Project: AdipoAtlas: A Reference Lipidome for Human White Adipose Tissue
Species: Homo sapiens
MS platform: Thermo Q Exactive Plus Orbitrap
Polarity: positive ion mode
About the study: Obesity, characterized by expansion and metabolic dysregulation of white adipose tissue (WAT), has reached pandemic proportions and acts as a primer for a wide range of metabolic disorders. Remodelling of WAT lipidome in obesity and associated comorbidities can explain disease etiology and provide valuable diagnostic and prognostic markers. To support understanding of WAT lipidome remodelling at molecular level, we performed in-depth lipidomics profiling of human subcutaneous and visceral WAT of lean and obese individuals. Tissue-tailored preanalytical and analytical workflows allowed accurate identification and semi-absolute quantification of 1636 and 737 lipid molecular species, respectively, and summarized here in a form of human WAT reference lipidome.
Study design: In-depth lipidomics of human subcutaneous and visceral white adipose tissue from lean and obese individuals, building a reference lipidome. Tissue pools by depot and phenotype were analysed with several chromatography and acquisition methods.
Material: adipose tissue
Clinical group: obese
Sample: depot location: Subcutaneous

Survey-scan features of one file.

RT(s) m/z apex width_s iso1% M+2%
1606 146.980 1.4e6 5 - -
1606 177.055 2.7e6 13 - -
1608 223.096 1.4e6 8 - -
1608 102.092 3.5e6 9 - -
1609 141.000 5.8e6 9 - -
1609 144.982 3.2e6 4 - -
1609 214.084 2.1e6 20 - -
1609 160.023 9.3e5 3 - -
1609 125.986 8.7e5 5 - -
1610 118.065 1.8e6 6 - -
1610 114.092 1.6e6 10 8 -
1611 164.013 6.5e5 50 - -
1612 144.982 3.3e6 4 - -
1612 159.011 3.2e6 11 - -
1612 146.980 1.5e6 10 - -
1612 149.023 2.5e6 4 - -
1612 114.092 1.5e6 6 - -
1612 160.023 9.2e5 3 - -
1612 158.964 9.1e5 34 - -
1613 214.095 1.6e6 11 - -
1614 100.076 5.9e6 3 - -
1615 144.982 3.1e6 7 - -
1616 171.149 7.1e5 13 - -
1616 159.011 3.2e6 3 - -
1616 214.084 2.1e6 18 - -
1616 118.065 1.7e6 4 - -
1617 223.096 1.3e6 5 18 -
1617 145.017 9.2e5 11 - -
1618 114.092 1.4e6 3 - -
1619 158.154 8.1e5 22 - -
1619 121.123 1.8e6 27 - -
1620 102.092 3.4e6 5 - -
1620 177.055 2.7e6 19 - -
1621 141.000 5.7e6 4 - -
1621 118.065 1.7e6 3 - -
1621 145.017 9.9e5 5 - -
1622 171.149 8.2e5 44 - -
1623 144.982 3.1e6 4 - -
1623 149.023 2.5e6 11 - -
1623 114.092 1.4e6 5 - -
1623 223.096 1.4e6 5 - -
1624 102.092 2.7e6 3 - -
1625 159.011 3.4e6 7 - -
1626 118.065 1.8e6 5 - -
1626 164.013 7.8e5 19 - -
1627 159.011 3.2e6 3 - -
1627 146.980 1.6e6 7 - -
1627 159.030 1.4e6 5 - -
1628 145.017 8.7e5 8 - -
1629 102.092 2.9e6 6 - -
1629 146.980 1.5e6 2 - -
1629 214.097 6.9e5 8 - -
1631 159.011 3.2e6 6 - -
1632 149.023 2.5e6 3 - -
1632 159.030 1.4e6 4 - -
1632 160.023 1.0e6 31 7 -
1632 119.086 5.5e5 431 - -
1632 144.982 3.3e6 5 - -
1632 118.065 1.7e6 7 - -
1632 114.092 1.4e6 5 - -
1634 102.092 2.6e6 5 - -
1634 114.092 1.4e6 12 - -
1635 214.084 1.8e6 8 - -
1635 145.017 9.9e5 11 - -
1636 118.065 1.8e6 12 - -
1636 103.956 5.8e5 87 - -
1636 149.023 2.5e6 6 - -
1636 223.096 1.3e6 7 - -
1637 102.092 2.6e6 6 - -
1637 170.066 7.6e5 23 - -
1638 121.123 1.6e6 20 - -
1638 186.044 1.1e6 106 - -
1638 223.096 1.3e6 7 - -
1639 217.089 1.6e6 27 6 -
1640 141.000 6.0e6 2 - -
1642 214.095 1.7e6 13 - -
1643 141.000 5.6e6 4 - -
1643 159.011 3.3e6 13 - -
1644 144.982 3.7e6 4 - -
1644 102.092 2.7e6 8 - -
1645 149.023 2.7e6 11 - -
1646 216.923 8.7e5 119 - -
1646 158.154 7.6e5 14 - -
1646 591.496 6.9e5 110 40 -
1646 152.947 5.5e5 17 - -
1647 118.065 1.7e6 4 - -
1647 362.926 1.0e6 14 10 -
1647 103.956 7.6e5 6 - -
1647 226.951 5.1e6 48 4 -
1647 177.055 2.8e6 9 - -
1647 114.092 1.6e6 3 - -
1647 223.096 1.6e6 5 - -
1647 430.914 1.1e6 5 8 -
1647 158.964 1.1e6 17 - -
1647 498.901 5.9e5 6 - -
1648 159.030 1.3e6 13 - -
1648 236.071 3.5e6 32 13 -
1648 160.023 9.5e5 4 8 -
1648 105.954 7.0e5 3 - -
1649 214.085 1.8e6 16 - -
1649 272.944 5.9e5 7 - -
1649 159.011 3.1e6 9 - -
1649 114.092 1.5e6 12 - -
1649 424.897 7.3e5 7 - -
1649 102.128 6.8e5 19 - -
1650 170.066 1.8e6 9 7 15
1650 189.097 1.8e6 7 8 18
1650 252.046 1.7e6 7 15 9
1650 356.909 6.6e5 10 - -
1650 164.921 6.3e5 6 - -
1650 288.922 2.2e6 7 6 -
1650 215.089 1.8e6 18 - -
1650 220.935 1.5e6 7 - -
1650 160.023 8.2e5 10 - -
1650 113.108 6.0e5 3 - -
1650 194.118 5.8e5 14 - -
1651 214.095 2.1e6 10 9 -
1651 123.965 1.7e6 3 - -
1651 418.880 8.2e5 4 - -
1652 105.954 6.1e6 3 - -
1652 152.947 8.7e5 17 - -
1652 350.892 1.6e6 6 - -
1652 480.850 6.7e5 6 - -
1652 342.963 5.5e5 7 - -
1653 282.905 1.5e6 11 - -
1654 205.075 6.0e6 5 8 -
1654 223.085 1.2e6 8 11 -
1654 246.101 1.1e6 7 17 -
1654 412.863 7.9e5 10 13 -
1654 101.080 6.6e5 39 - -
1654 542.821 6.0e5 8 - -
1654 404.933 5.5e5 8 - -
1655 204.054 1.8e6 9 10 -
1655 316.002 6.4e5 8 - -
1655 227.070 6.3e5 8 - -
1655 474.833 8.5e5 10 - -
1655 183.044 6.6e5 10 - -
1655 300.915 6.0e5 13 - -
1656 163.028 4.3e6 6 6 4
1657 274.975 1.2e6 10 - -
1657 144.978 8.1e5 11 - -
1657 292.986 8.0e5 9 - -
1657 235.913 7.5e5 16 - -
1658 143.997 2.9e6 10 - -
1658 214.918 2.2e6 10 - -
1658 255.944 1.3e6 12 - -
1658 344.875 8.9e5 7 - -
1658 232.928 1.1e6 11 - -
1659 141.000 4.5e6 13 - -
1659 242.881 2.1e6 12 - -
1659 224.128 1.9e6 17 18 -
1659 244.879 1.7e6 16 - -
1659 146.977 9.5e5 7 - -
1659 163.028 3.6e6 4 - -
1659 214.084 1.1e6 8 - -
1659 362.886 7.4e5 10 - -
1659 246.876 6.5e5 12 - -
1660 266.961 8.9e5 11 14 87
1660 185.023 5.9e5 13 - -
1660 122.987 5.5e5 8 - -
1660 167.013 5.9e6 2 7 -
1660 149.953 1.7e6 5 - -
1660 147.977 1.6e6 22 - -
1660 273.955 7.2e5 11 - -
1661 146.977 1.5e6 5 - -
1661 131.962 4.9e6 9 - -
1662 254.907 2.1e6 12 - -
1662 233.915 8.4e5 15 - -
1662 149.953 1.8e6 8 - -
1662 151.950 1.1e6 10 18 65
1663 145.979 3.6e6 23 - -
1663 214.096 8.4e5 16 - -
1664 131.962 4.8e6 13 3 46
1664 252.909 2.5e6 15 - -
1664 224.914 1.8e6 11 - -
1664 226.913 1.5e6 15 - -
1664 190.979 1.3e6 15 - -
1664 122.970 9.0e5 19 - -
1664 167.015 6.4e5 5 - -
1664 144.749 5.8e5 20 - -
1665 192.976 7.2e5 9 16 70
1666 145.039 5.5e5 17 - -
1666 148.953 5.9e5 13 - -
1667 118.065 2.6e6 30 - -
1670 144.985 2.1e6 14 - -
1670 214.084 9.5e5 16 - -
1671 144.980 2.1e6 5 - -
1675 146.984 8.1e5 13 - -
1675 214.096 6.5e5 3 - -
1679 100.076 6.0e6 3 - -
1679 102.092 2.3e6 6 - -
1682 214.084 6.3e5 4 - -
1685 102.092 2.5e6 7 - -
1685 224.128 5.8e5 33 - -
1686 141.000 2.8e6 9 - -
1686 118.065 2.3e6 10 - -
1686 144.985 9.7e5 8 - -
1689 214.084 7.5e5 15 - -
1690 125.986 2.5e6 16 - -
1690 210.058 8.4e5 59 - -
1690 114.092 7.8e5 4 - -
1691 131.962 1.0e6 5 - -
1691 144.979 1.2e6 8 - -
1692 105.954 5.0e6 4 - -
1692 199.189 1.3e6 4 - -
1695 141.000 2.9e6 16 - -
1695 100.076 5.6e6 7 - -
1696 131.962 9.1e5 7 - -
1696 118.065 2.4e6 36 - -
1696 102.092 2.0e6 7 - -
1697 114.092 8.0e5 6 - -
1697 214.095 6.6e5 13 11 -
1698 167.013 1.4e6 8 - -
1698 121.966 5.8e6 3 - -
1698 105.954 5.6e6 4 - -
1698 102.092 2.0e6 10 - -
1700 214.084 6.7e5 10 - -
1701 105.954 5.1e6 3 - -
1703 131.962 7.1e5 20 - -
1704 114.092 7.8e5 4 - -
1704 105.954 4.5e6 5 - -
1705 121.966 4.4e6 4 - -
1705 123.965 2.1e6 4 - -
1706 214.084 6.0e5 8 - -
1706 100.076 5.5e6 3 - -
1707 114.092 7.6e5 3 - -
1707 102.092 2.0e6 3 - -
1708 105.954 3.4e6 2 - -
1708 214.095 6.9e5 20 9 -
1709 220.935 6.7e5 9 - -
1710 105.954 3.7e6 3 - -
1710 123.965 2.1e6 4 - -
1710 171.149 6.4e5 33 - -
1710 214.084 6.2e5 7 - -
1711 100.076 5.7e6 6 9 -
1711 167.013 1.2e6 4 - -
1712 164.921 7.3e5 38 - -
1712 123.965 1.7e6 8 - -
1713 105.954 3.3e6 4 - -
1713 147.984 1.2e6 4 - -
1714 100.076 5.2e6 2 - -
1714 214.084 6.2e5 4 - -
1714 102.092 1.9e6 8 - -
1715 114.092 8.0e5 9 - -
1717 214.085 5.9e5 8 - -
1717 105.954 3.0e6 7 - -
1717 102.092 1.8e6 7 - -
1724 100.076 5.9e6 3 - -
1724 123.965 1.5e6 7 - -
1724 214.095 6.2e5 10 - -
1725 102.092 1.8e6 9 - -
1725 114.092 8.2e5 6 - -
1726 123.965 1.3e6 2 - -
1727 103.956 5.6e6 6 - -
1727 105.954 2.3e6 5 - -
1728 103.956 5.2e6 3 - -
1728 141.000 2.8e6 13 - -
1728 125.986 1.8e6 6 - -
1728 114.092 7.6e5 2 - -
1729 214.084 6.7e5 9 - -
1729 149.023 6.0e5 6 - -
1730 114.092 8.8e5 5 - -
1730 105.954 2.2e6 4 - -
1730 214.095 6.4e5 6 - -
1731 100.076 5.3e6 2 11 -
1731 147.984 9.0e5 11 - -
1732 100.076 6.0e6 3 10 -
1732 167.013 1.1e6 3 - -
1733 147.984 7.4e5 4 - -
1733 220.935 6.7e5 10 - -
1733 214.095 6.2e5 7 - -
1733 118.065 2.3e6 31 - -
1733 214.084 6.7e5 46 - -
1734 102.092 1.8e6 6 - -
1735 100.076 5.6e6 2 - -
1735 167.013 9.8e5 4 - -
1735 149.023 5.6e5 5 - -
1736 100.076 5.3e6 4 - -
1736 147.984 7.4e5 9 - -
1737 141.000 2.6e6 14 - -
1738 102.092 1.9e6 4 - -
1738 125.986 1.8e6 23 - -
1738 114.092 8.5e5 5 - -
1739 123.965 1.1e6 5 - -
1740 214.095 6.1e5 8 - -
1740 103.956 4.1e6 3 - -
1742 167.013 1.2e6 6 - -
1743 100.076 6.0e6 4 - -
1744 105.954 1.7e6 5 - -
1744 123.965 8.8e5 5 - -
1744 149.023 5.7e5 11 - -
1744 100.076 5.5e6 2 - -
1745 102.092 1.9e6 5 - -
1745 100.076 5.5e6 2 - -
1746 141.000 2.6e6 3 - -
1746 147.984 6.0e5 9 - -
1747 103.956 3.8e6 15 - -
1747 114.092 8.1e5 4 - -
1748 102.092 1.4e6 3 - -
1748 167.013 9.0e5 2 - -
1748 123.965 9.7e5 6 - -
1749 141.000 2.7e6 6 - -
1750 100.076 5.0e6 3 - -
1750 114.092 8.0e5 3 - -
1751 167.013 1.2e6 12 - -
1751 220.935 6.2e5 9 - -
1752 102.092 1.6e6 4 - -
1754 121.966 1.9e6 7 - -
1754 123.965 8.5e5 7 - -
1754 147.984 5.9e5 3 - -
1755 214.095 6.9e5 11 - -
1755 103.956 3.0e6 3 - -
1755 141.000 2.7e6 3 - -
1757 145.986 1.0e6 2 - -
1757 214.095 6.4e5 8 - -
1758 145.986 1.1e6 3 - -
1758 102.092 1.8e6 4 - -
1758 147.984 6.0e5 4 - -
1760 102.092 1.7e6 4 - -
1760 220.935 6.7e5 6 - -
1760 100.076 5.8e6 3 - -
1760 114.092 8.7e5 8 - -
1761 121.966 1.7e6 3 - -
1761 123.965 8.5e5 7 - -
1761 220.935 6.1e5 4 - -
1762 141.000 2.8e6 6 - -
1762 214.095 7.2e5 16 - -
1765 121.966 1.7e6 10 - -
1765 102.092 1.7e6 6 - -
1766 145.986 1.1e6 6 - -
1766 167.013 1.0e6 3 - -
1766 114.092 8.4e5 4 - -
1766 125.986 1.7e6 21 - -
1767 123.965 8.0e5 4 - -
1768 141.000 2.8e6 6 - -
1770 105.954 1.3e6 4 - -
1770 220.935 6.4e5 5 - -
1771 149.023 5.6e5 18 - -
1772 100.076 5.6e6 10 - -
1773 102.092 1.8e6 8 - -
1774 141.000 2.8e6 3 - -
1774 118.065 2.3e6 26 - -
1774 214.085 6.8e5 3 - -
1774 105.954 1.4e6 3 - -
1774 167.013 8.5e5 3 - -
1774 214.085 7.9e5 16 - -
1775 121.966 1.6e6 2 - -
1775 123.965 7.6e5 5 - -
1775 220.935 6.4e5 3 - -
1776 114.092 7.7e5 2 - -
1776 105.954 1.1e6 3 - -
1777 214.095 7.3e5 6 - -
1778 114.092 8.6e5 4 - -
1778 100.076 6.0e6 6 - -
1778 167.013 1.3e6 6 - -
1778 145.986 1.0e6 8 - -
1778 171.149 6.2e5 65 - -
1779 103.956 2.5e6 4 - -
1779 121.966 1.5e6 5 - -
1779 214.084 6.0e5 10 - -
1780 125.986 1.7e6 5 - -
1781 141.000 2.6e6 4 - -
1781 103.956 2.6e6 4 - -
1781 102.092 1.9e6 6 - -
1781 105.954 1.2e6 7 - -
1782 114.092 8.2e5 5 - -
1782 123.965 6.9e5 20 - -
1783 214.095 6.4e5 8 - -
1783 164.921 5.6e5 43 - -
1784 167.013 1.0e6 6 - -
1784 100.076 5.3e6 2 - -
1784 220.935 6.4e5 8 - -
1785 103.956 2.7e6 8 - -
1785 102.092 1.6e6 5 - -
1786 123.965 6.9e5 3 - -
1788 141.000 2.8e6 7 - -
1788 105.954 1.2e6 3 - -
1788 214.085 6.5e5 15 - -
1789 220.935 6.3e5 4 - -
1789 102.092 1.7e6 9 - -
1789 105.954 1.0e6 3 - -
1789 210.058 7.9e5 107 - -
1789 149.023 6.0e5 9 - -
1790 100.076 5.8e6 11 - -
1790 114.092 8.2e5 8 - -
1790 167.013 1.0e6 8 - -
1791 121.966 1.3e6 4 - -
1791 105.954 1.0e6 4 3 -
1793 125.986 1.9e6 15 - -
1793 114.092 7.7e5 6 - -
1794 214.095 6.4e5 15 - -
1794 220.935 6.3e5 4 - -
1795 214.084 6.3e5 9 - -
1795 167.013 9.1e5 2 - -
1796 141.000 2.6e6 12 - -
1796 105.954 1.0e6 6 - -
1796 103.956 2.3e6 4 - -
1796 214.095 6.1e5 3 - -
1797 145.986 8.2e5 2 - -
1798 103.956 2.3e6 4 - -
